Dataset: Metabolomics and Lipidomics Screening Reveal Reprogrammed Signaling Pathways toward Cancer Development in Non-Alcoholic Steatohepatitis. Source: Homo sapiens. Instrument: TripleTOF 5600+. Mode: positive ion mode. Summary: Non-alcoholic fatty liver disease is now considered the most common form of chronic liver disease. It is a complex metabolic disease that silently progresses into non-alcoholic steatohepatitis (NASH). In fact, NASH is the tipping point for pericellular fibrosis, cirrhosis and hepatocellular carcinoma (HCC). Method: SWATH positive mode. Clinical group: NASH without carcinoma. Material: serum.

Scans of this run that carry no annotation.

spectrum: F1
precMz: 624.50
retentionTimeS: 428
data:
- [221.0886, 7]
- [355.0690, 15]
- [356.0724, 6]
- [357.0731, 5]
- [446.2648, 4]
- [513.3080, 5]
- [531.3199, 10]
- [553.2946, 6]
- [586.3601, 4]
- [598.3520, 8]
- [599.3633, 4]
- [608.3242, 4]
- [609.3129, 5]
- [610.1897, 31]
- [610.3040, 8]
- [611.1921, 23]
- [611.3063, 4]
- [612.1844, 13]
- [612.3499, 8]
- [613.2003, 7]
- [613.2615, 6]
- [614.3497, 10]
- [615.2652, 6]
- [615.3647, 4]
- [616.2491, 5]
- [616.3754, 100]
- [617.3799, 48]
- [618.3685, 14]

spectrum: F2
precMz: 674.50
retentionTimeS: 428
data:
- [341.0169, 4]
- [429.0838, 4]
- [569.2756, 4]
- [598.3577, 3]
- [616.3658, 14]
- [617.3766, 5]
- [618.3400, 3]
- [638.3574, 3]
- [640.3258, 3]
- [650.3135, 7]
- [651.3202, 10]
- [652.3281, 9]
- [654.3338, 100]
- [655.3348, 50]
- [656.3594, 78]
- [657.3613, 39]
- [658.3404, 13]
- [659.2738, 8]
- [659.3391, 3]
- [661.2725, 5]
- [665.2672, 3]
- [667.3764, 4]
- [668.3605, 9]
- [669.3749, 4]
- [670.3250, 42]
- [671.2491, 3]
- [671.3064, 18]
- [672.3405, 64]

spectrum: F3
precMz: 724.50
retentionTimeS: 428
data:
- [638.3589, 57]
- [639.3552, 46]
- [642.4088, 30]
- [676.3339, 28]
- [683.4236, 23]
- [696.4032, 21]
- [701.2281, 32]
- [701.3261, 36]
- [702.3548, 35]
- [703.2729, 36]
- [705.2316, 28]
- [705.3769, 24]
- [706.4211, 28]
- [707.3275, 22]
- [708.3904, 50]
- [709.3085, 38]
- [710.3245, 30]
- [710.4490, 24]
- [711.3027, 29]
- [711.4122, 31]
- [712.3469, 33]
- [716.3886, 30]
- [717.4170, 100]
- [718.3119, 35]
- [721.3658, 49]
- [722.3807, 31]

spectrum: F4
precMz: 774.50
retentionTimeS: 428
data:
- [281.0547, 12]
- [727.4316, 25]
- [743.4565, 13]
- [750.4360, 14]
- [751.4017, 24]
- [753.4216, 21]
- [754.4075, 12]
- [755.3868, 11]
- [756.3845, 13]
- [756.4753, 14]
- [757.3271, 7]
- [757.4048, 7]
- [758.2263, 19]
- [758.3884, 15]
- [759.2275, 16]
- [759.4341, 8]
- [761.3412, 7]
- [762.2371, 21]
- [764.4353, 25]
- [765.4033, 100]
- [766.4119, 36]
- [767.4324, 93]
- [768.3710, 7]
- [768.4397, 32]
- [769.4181, 16]
- [769.4686, 8]
- [770.3734, 7]
- [772.3938, 9]

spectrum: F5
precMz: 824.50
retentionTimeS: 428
data:
- [112.8983, 49]
- [114.8940, 33]
- [572.5406, 42]
- [746.3875, 51]
- [787.4724, 31]
- [800.4246, 43]
- [801.4028, 100]
- [802.3793, 31]
- [803.3519, 31]
- [803.4212, 28]
- [805.3455, 34]
- [806.4610, 31]
- [808.4819, 97]
- [808.7325, 31]
- [809.3712, 31]
- [809.4186, 50]
- [811.3945, 50]
- [812.4034, 50]
- [813.4238, 72]
- [814.4147, 73]
- [815.4750, 41]
- [816.0565, 50]
- [816.4153, 62]
- [817.3586, 66]
- [819.3118, 38]
- [819.4506, 47]
- [821.5453, 56]
- [822.7365, 31]

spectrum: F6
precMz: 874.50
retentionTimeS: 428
data:
- [449.3660, 45]
- [816.3740, 35]
- [851.6976, 33]
- [852.0589, 64]
- [852.4056, 47]
- [853.3683, 35]
- [853.5093, 100]
- [854.5346, 62]
- [859.7145, 31]
- [860.0439, 40]
- [860.4913, 71]
- [861.5023, 69]
- [861.5459, 34]
- [862.5149, 36]
- [863.5037, 31]
- [863.9911, 40]
- [864.3701, 49]
- [864.5016, 89]
- [865.0209, 40]
- [865.3941, 60]
- [865.4871, 40]
- [865.7419, 31]
- [866.0632, 54]
- [866.3839, 36]
- [868.3976, 58]
- [870.3828, 32]
- [870.4672, 85]
- [872.4036, 27]

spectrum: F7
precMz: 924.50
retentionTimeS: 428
data:
- [112.8957, 6]
- [250.9140, 6]
- [862.3067, 5]
- [901.4526, 10]
- [903.9933, 12]
- [905.4827, 100]
- [906.4834, 63]
- [906.7781, 8]
- [907.4899, 17]
- [908.3970, 7]
- [908.4896, 24]
- [909.4334, 5]
- [909.4725, 5]
- [910.1663, 7]
- [910.4717, 5]
- [911.4236, 5]
- [912.4812, 4]
- [914.4104, 4]
- [917.4107, 7]
- [919.4234, 8]
- [920.4202, 7]
- [920.5196, 7]
- [921.4016, 5]
- [921.5013, 8]
- [921.8818, 8]
- [922.0147, 6]
- [922.4290, 12]

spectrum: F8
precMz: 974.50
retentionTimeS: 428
data:
- [112.8940, 19]
- [250.9159, 14]
- [957.4329, 28]
- [961.5200, 39]
- [961.8483, 100]
- [962.1857, 93]
- [962.5374, 84]
- [962.8607, 30]
- [963.5010, 24]
- [967.1727, 24]
- [967.3659, 17]
- [968.3768, 25]
- [969.3611, 24]
- [969.5306, 25]
- [970.4958, 14]
- [972.5861, 99]
- [974.5122, 14]

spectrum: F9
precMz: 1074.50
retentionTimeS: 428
data:
- [112.8943, 41]
- [1032.2620, 29]
- [1045.6858, 40]
- [1050.4589, 40]
- [1052.5703, 30]
- [1053.6215, 30]
- [1054.2200, 60]
- [1054.8942, 40]
- [1055.6577, 30]
- [1056.1742, 79]
- [1058.1670, 30]
- [1059.5016, 40]
- [1061.2655, 30]
- [1061.3115, 40]
- [1062.2365, 70]
- [1062.3516, 30]
- [1064.1362, 100]
- [1064.4785, 80]
- [1064.8174, 50]
- [1065.1418, 60]
- [1065.4884, 60]
- [1065.8275, 30]
- [1066.8026, 30]
- [1068.5299, 45]
- [1070.3711, 50]
- [1070.5005, 40]
- [1071.4757, 30]
- [1072.5067, 20]

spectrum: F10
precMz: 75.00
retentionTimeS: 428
data:
- [51.0231, 2]
- [53.0003, 13]
- [53.0374, 5]
- [56.0482, 6]
- [58.9908, 4]
- [59.0489, 100]
- [60.0502, 6]
- [60.0781, 5]
- [61.0278, 12]
- [65.0364, 5]
- [67.0535, 2]
- [69.0431, 15]
- [72.0811, 3]

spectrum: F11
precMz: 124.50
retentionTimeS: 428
data:
- [55.0543, 8]
- [56.0521, 5]
- [58.0657, 67]
- [59.0491, 35]
- [59.0728, 15]
- [65.0390, 21]
- [67.0540, 7]
- [70.0643, 9]
- [72.0803, 8]
- [73.0661, 11]
- [77.0381, 10]
- [78.0349, 7]
- [79.0560, 8]
- [80.0520, 6]
- [83.0492, 4]
- [84.0448, 4]
- [86.0969, 4]
- [91.0552, 16]
- [93.0647, 8]
- [106.0628, 5]
- [107.0740, 11]
- [109.0104, 6]
- [114.0900, 16]
- [118.0854, 100]
- [119.0825, 17]
- [120.0799, 6]
- [121.0279, 15]
- [122.0967, 5]

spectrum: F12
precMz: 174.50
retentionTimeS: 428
data:
- [55.0533, 17]
- [73.0638, 18]
- [81.0682, 13]
- [84.9593, 14]
- [91.0512, 13]
- [107.0481, 16]
- [110.0677, 22]
- [115.0532, 14]
- [117.0656, 22]
- [118.0665, 20]
- [119.0789, 18]
- [120.0801, 40]
- [121.0849, 18]
- [128.0670, 30]
- [133.0637, 16]
- [134.0965, 13]
- [135.0437, 37]
- [138.0647, 100]
- [142.0647, 17]
- [149.0221, 77]
- [154.0729, 19]
- [155.1544, 20]
- [158.0915, 25]
- [160.1004, 14]
- [162.1111, 43]
- [163.0382, 27]
- [163.1149, 15]
- [170.0929, 27]

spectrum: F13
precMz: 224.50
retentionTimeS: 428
data:
- [59.0595, 10]
- [85.0292, 15]
- [91.0539, 8]
- [93.0703, 10]
- [115.0540, 13]
- [117.0636, 13]
- [118.0654, 38]
- [119.0824, 8]
- [130.0656, 12]
- [132.0807, 10]
- [135.0768, 7]
- [142.0671, 9]
- [143.0705, 11]
- [144.0802, 20]
- [146.0601, 59]
- [147.0641, 8]
- [149.0232, 24]
- [159.0661, 11]
- [165.0559, 7]
- [170.0582, 18]
- [171.0603, 7]
- [187.0977, 10]
- [188.0704, 100]
- [189.0742, 16]
- [193.1346, 9]
- [205.1611, 28]
- [219.1741, 9]
- [220.1823, 10]

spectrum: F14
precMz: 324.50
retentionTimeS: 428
data:
- [87.0462, 3]
- [89.0595, 70]
- [112.8962, 4]
- [133.0861, 100]
- [134.0903, 8]
- [135.1047, 3]
- [151.0898, 3]
- [177.1129, 42]
- [178.1168, 5]
- [195.1220, 6]
- [197.9227, 3]
- [221.1391, 12]
- [239.1495, 8]
- [247.1436, 4]
- [274.0958, 4]
- [277.1268, 5]
- [283.1774, 17]
- [301.1376, 5]
- [305.1556, 9]
- [307.1389, 3]
- [307.1677, 3]
- [308.1883, 5]
- [309.1976, 5]
- [311.1694, 5]
- [316.0994, 3]
- [317.1209, 6]
- [319.1467, 3]
- [321.1286, 10]

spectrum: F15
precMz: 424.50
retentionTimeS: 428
data:
- [87.0425, 5]
- [89.0582, 7]
- [99.0425, 3]
- [111.0413, 4]
- [133.0838, 10]
- [155.0674, 5]
- [173.0821, 4]
- [175.0953, 3]
- [177.1105, 4]
- [185.1160, 10]
- [195.1191, 3]
- [207.0306, 3]
- [217.1051, 3]
- [221.0827, 4]
- [261.1310, 8]
- [295.1016, 3]
- [323.1701, 3]
- [351.2036, 3]
- [404.2159, 10]
- [405.1483, 9]
- [407.1516, 6]
- [409.1483, 3]
- [411.2212, 100]
- [412.2236, 26]
- [413.2288, 9]
- [419.2623, 5]
- [420.1917, 4]
- [420.2532, 3]

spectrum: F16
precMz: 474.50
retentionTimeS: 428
data:
- [120.0790, 14]
- [147.0630, 13]
- [190.1195, 13]
- [207.0329, 13]
- [221.0787, 21]
- [233.1630, 16]
- [261.1564, 12]
- [341.0170, 42]
- [342.0209, 13]
- [360.2204, 12]
- [369.1195, 17]
- [429.0869, 25]
- [430.0913, 13]
- [445.1100, 37]
- [445.2675, 35]
- [446.1206, 19]
- [451.1728, 48]
- [452.1775, 13]
- [453.2420, 39]
- [453.7435, 24]
- [456.2794, 14]
- [461.2680, 13]
- [462.2609, 11]
- [463.2890, 100]
- [464.2340, 11]
- [464.2918, 37]
- [465.1785, 15]
- [469.1980, 13]

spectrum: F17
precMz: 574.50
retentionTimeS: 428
data:
- [505.2956, 10]
- [541.3259, 9]
- [543.2611, 10]
- [551.2036, 9]
- [551.3392, 10]
- [552.3248, 10]
- [553.2437, 35]
- [554.3232, 11]
- [555.2452, 100]
- [556.2458, 29]
- [557.2609, 55]
- [558.2471, 9]
- [559.2552, 10]
- [559.3036, 19]
- [560.3251, 17]
- [561.2814, 47]
- [562.2689, 19]
- [563.2838, 15]
- [564.3003, 17]
- [565.2545, 8]
- [566.3294, 14]
- [567.2465, 13]
- [568.3679, 13]
- [569.2199, 87]
- [570.2237, 24]
- [571.2316, 26]
- [572.2419, 12]
- [572.3436, 48]

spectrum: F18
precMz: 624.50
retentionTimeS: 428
data:
- [317.1840, 5]
- [355.0694, 21]
- [356.0732, 6]
- [357.0727, 7]
- [446.2598, 5]
- [513.3070, 7]
- [527.2882, 5]
- [529.3114, 5]
- [531.3124, 15]
- [532.3223, 5]
- [598.3577, 10]
- [599.3707, 6]
- [608.3126, 5]
- [610.1845, 27]
- [610.3041, 8]
- [611.1804, 23]
- [611.2854, 6]
- [612.1880, 18]
- [612.3429, 10]
- [613.2065, 8]
- [613.2764, 6]
- [614.3552, 21]
- [615.2538, 7]
- [615.3654, 9]
- [616.3719, 100]
- [617.2925, 6]
- [617.3776, 35]
- [618.3762, 12]

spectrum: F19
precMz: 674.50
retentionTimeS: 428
data:
- [341.0130, 4]
- [355.0667, 5]
- [429.0841, 8]
- [569.2714, 5]
- [616.3625, 25]
- [617.3610, 13]
- [638.3489, 9]
- [639.3619, 5]
- [650.3021, 6]
- [651.3140, 11]
- [652.3293, 12]
- [653.3398, 11]
- [654.3290, 100]
- [655.3243, 26]
- [656.3559, 69]
- [657.2792, 8]
- [657.3530, 19]
- [658.3329, 8]
- [659.2903, 12]
- [665.4041, 4]
- [667.3710, 6]
- [668.3596, 10]
- [669.3672, 7]
- [670.2219, 4]
- [670.3347, 50]
- [671.3307, 24]
- [671.3989, 5]
- [672.3352, 61]

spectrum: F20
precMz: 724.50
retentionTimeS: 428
data:
- [624.3724, 43]
- [638.3528, 100]
- [639.3508, 43]
- [640.3610, 27]
- [641.3639, 29]
- [642.3829, 45]
- [654.3145, 46]
- [655.3318, 57]
- [683.4035, 37]
- [700.2989, 30]
- [701.2547, 41]
- [702.3234, 49]
- [703.2963, 69]
- [705.2938, 54]
- [706.3219, 32]
- [707.3668, 39]
- [709.3723, 36]
- [709.4278, 71]
- [711.4672, 27]
- [712.3263, 46]
- [714.3584, 32]
- [715.4383, 31]
- [716.2963, 43]
- [717.2795, 32]
- [717.4370, 60]
- [718.4009, 70]
- [719.3341, 80]
- [721.3723, 55]

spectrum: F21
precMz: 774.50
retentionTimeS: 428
data:
- [429.0741, 6]
- [725.4222, 5]
- [727.4393, 10]
- [750.4243, 21]
- [750.7195, 6]
- [751.4194, 25]
- [752.3674, 6]
- [753.3983, 16]
- [753.4677, 6]
- [754.4065, 17]
- [755.3834, 13]
- [756.4216, 5]
- [757.3955, 5]
- [759.2282, 7]
- [759.3249, 7]
- [760.3345, 6]
- [761.2989, 6]
- [762.4002, 7]
- [764.4246, 18]
- [765.2333, 9]
- [765.4005, 100]
- [766.3062, 6]
- [766.4066, 38]
- [767.4261, 90]
- [768.4310, 37]
- [769.4296, 28]
- [770.4127, 8]
- [772.4245, 5]

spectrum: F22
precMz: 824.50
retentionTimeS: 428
data:
- [727.4474, 50]
- [749.4265, 51]
- [750.4244, 53]
- [765.3857, 43]
- [801.3559, 96]
- [803.4763, 46]
- [804.5294, 41]
- [805.3387, 44]
- [806.4836, 38]
- [806.5255, 35]
- [807.2360, 35]
- [808.4401, 88]
- [808.7156, 56]
- [809.4120, 41]
- [809.4701, 100]
- [811.4000, 100]
- [812.3909, 64]
- [813.4039, 97]
- [814.4584, 97]
- [815.4090, 35]
- [816.3828, 35]
- [816.4540, 44]
- [816.7002, 64]
- [819.4347, 41]
- [820.3463, 53]
- [822.4411, 65]

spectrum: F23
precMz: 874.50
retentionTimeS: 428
data:
- [816.6760, 32]
- [824.3619, 32]
- [850.4405, 39]
- [851.4056, 61]
- [852.0532, 28]
- [852.4097, 100]
- [852.4810, 51]
- [854.5422, 75]
- [857.3006, 32]
- [857.8796, 32]
- [859.3698, 33]
- [860.4963, 86]
- [861.5225, 92]
- [862.5218, 68]
- [863.4981, 61]
- [864.3492, 33]
- [864.4849, 78]
- [865.3688, 45]
- [865.4699, 57]
- [865.7223, 57]
- [866.0515, 63]
- [866.3877, 41]
- [867.4178, 53]
- [868.4123, 47]
- [868.4899, 37]
- [870.4813, 78]
- [872.6722, 29]
- [874.4971, 33]

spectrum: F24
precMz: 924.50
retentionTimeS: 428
data:
- [854.4540, 5]
- [856.4449, 5]
- [860.4170, 5]
- [901.4638, 9]
- [902.4630, 9]
- [903.5154, 7]
- [904.4392, 5]
- [904.5286, 6]
- [905.4915, 100]
- [906.4786, 50]
- [907.4865, 25]
- [908.2651, 9]
- [908.4987, 21]
- [909.4260, 14]
- [910.4517, 25]
- [911.4699, 5]
- [912.4559, 5]
- [912.5437, 5]
- [913.4848, 22]
- [914.4962, 6]
- [915.4615, 12]
- [915.9060, 6]
- [916.4663, 11]
- [920.5352, 12]
- [921.4654, 5]
- [922.0279, 14]
- [922.4739, 5]
- [922.6541, 5]

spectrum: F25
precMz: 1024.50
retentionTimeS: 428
data:
- [1000.6218, 73]
- [1001.4899, 35]
- [1001.9133, 69]
- [1002.5358, 52]
- [1003.5328, 100]
- [1004.1080, 52]
- [1004.4422, 26]
- [1005.4337, 70]
- [1006.1163, 30]
- [1006.2986, 35]
- [1009.3124, 26]
- [1009.5136, 33]
- [1009.9205, 70]
- [1010.1023, 44]
- [1010.3177, 28]
- [1010.5234, 52]
- [1011.1685, 39]
- [1013.3027, 35]
- [1014.3159, 48]
- [1014.5958, 26]
- [1017.3340, 26]
- [1017.9167, 28]
- [1018.1320, 26]
- [1018.3176, 31]
- [1018.5286, 33]
- [1019.5015, 40]
- [1020.5217, 31]
- [1021.5750, 55]

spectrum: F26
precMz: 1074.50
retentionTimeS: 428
data:
- [112.8953, 54]
- [718.3945, 38]
- [892.2634, 43]
- [1023.0587, 46]
- [1050.5874, 46]
- [1053.4960, 70]
- [1054.4521, 93]
- [1055.4862, 58]
- [1056.4178, 46]
- [1056.5464, 46]
- [1058.6334, 93]
- [1061.1260, 47]
- [1061.7444, 35]
- [1061.8411, 47]
- [1062.9596, 35]
- [1063.3510, 35]
- [1064.1478, 70]
- [1064.8260, 82]
- [1065.1144, 100]
- [1065.4941, 88]
- [1065.6732, 58]
- [1066.1501, 47]
- [1067.7047, 35]
- [1071.5084, 58]
- [1072.6782, 35]

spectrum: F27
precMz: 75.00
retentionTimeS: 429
data:
- [53.0007, 25]
- [53.0380, 4]
- [55.0222, 2]
- [55.0523, 6]
- [56.0477, 4]
- [58.0601, 12]
- [58.8678, 4]
- [59.0493, 100]
- [60.0461, 7]
- [60.0776, 3]
- [61.0255, 4]
- [61.0378, 4]
- [65.0363, 3]
- [68.0459, 2]
- [69.0433, 15]
- [72.0843, 4]
- [73.0677, 4]

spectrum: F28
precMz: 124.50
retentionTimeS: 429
data:
- [51.0224, 4]
- [56.0525, 4]
- [57.0698, 4]
- [58.0645, 68]
- [59.0481, 36]
- [59.0723, 18]
- [65.0370, 17]
- [67.0419, 4]
- [69.0669, 4]
- [70.0648, 7]
- [72.0800, 7]
- [73.0645, 10]
- [77.0379, 9]
- [79.0516, 9]
- [81.0701, 5]
- [84.9551, 4]
- [91.0510, 6]
- [95.0842, 6]
- [100.0746, 5]
- [102.0898, 4]
- [109.0083, 6]
- [114.0859, 10]
- [117.0676, 4]
- [118.0851, 100]
- [119.0849, 4]
- [120.0798, 6]
- [121.0269, 10]
- [122.0974, 8]

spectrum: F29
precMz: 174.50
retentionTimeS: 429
data:
- [70.0637, 13]
- [91.0527, 15]
- [93.0636, 11]
- [103.0447, 11]
- [105.0673, 12]
- [107.0791, 11]
- [110.0710, 17]
- [117.0646, 12]
- [119.0656, 14]
- [120.0790, 29]
- [128.0686, 37]
- [133.0640, 20]
- [134.0957, 11]
- [135.0424, 28]
- [138.0645, 100]
- [139.0725, 12]
- [141.0837, 12]
- [143.0712, 11]
- [146.0588, 11]
- [149.0221, 63]
- [151.1041, 11]
- [155.1524, 12]
- [158.0963, 11]
- [161.0590, 13]
- [161.1070, 11]
- [162.1101, 39]
- [163.0468, 18]
- [171.1443, 12]

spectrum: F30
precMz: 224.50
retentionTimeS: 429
data:
- [59.0605, 12]
- [85.0288, 20]
- [93.0694, 6]
- [115.0552, 8]
- [117.0650, 11]
- [118.0652, 32]
- [130.0643, 13]
- [141.0008, 7]
- [142.0652, 11]
- [143.0741, 10]
- [144.0811, 24]
- [145.1045, 8]
- [146.0604, 55]
- [147.0625, 11]
- [149.0240, 30]
- [159.0654, 17]
- [165.0553, 13]
- [167.0754, 6]
- [170.0589, 21]
- [187.1002, 10]
- [188.0713, 100]
- [189.0744, 15]
- [205.1581, 39]
- [206.1617, 8]
- [211.1466, 7]
- [219.1761, 10]
- [220.1855, 17]
- [222.1124, 6]
